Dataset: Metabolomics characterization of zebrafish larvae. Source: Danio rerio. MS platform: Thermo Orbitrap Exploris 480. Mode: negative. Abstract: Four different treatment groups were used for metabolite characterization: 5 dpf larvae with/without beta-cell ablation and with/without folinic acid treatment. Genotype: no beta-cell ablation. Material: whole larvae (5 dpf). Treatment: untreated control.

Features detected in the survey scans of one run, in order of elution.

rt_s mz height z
162 98.283 1.4e5 -
162 249.983 1.4e5 -
162 325.083 1.3e5 -
162 179.844 1.3e5 -
162 196.998 1.3e5 -
162 785.645 1.3e5 -
162 181.842 1.1e5 -
162 393.007 1.1e5 -
162 225.008 1.1e5 -
162 431.228 1.0e5 -
162 298.960 9.8e4 -
162 260.936 9.5e4 -
162 258.938 8.1e4 -
162 384.185 7.5e4 -
162 332.559 6.3e4 -
162 202.091 6.3e4 -
163 220.767 4.6e5 -
163 311.698 3.8e5 -
163 401.161 3.3e5 1
163 246.992 3.1e5 -
163 260.780 2.0e5 -
163 303.681 1.8e5 -
163 315.694 1.8e5 -
163 309.700 1.4e5 -
163 296.962 1.1e5 -
163 92.838 9.9e4 -
163 384.102 9.1e4 -
163 305.679 8.6e4 -
163 345.155 6.9e4 -
163 847.532 5.8e4 -
164 79.030 5.4e5 -
164 167.028 3.4e5 -
164 157.087 3.3e5 -
164 336.149 2.8e5 1
164 397.114 2.2e5 -
164 216.981 2.2e5 -
164 301.683 1.7e5 -
164 278.107 1.5e5 -
164 226.021 1.3e5 -
164 411.115 1.1e5 -
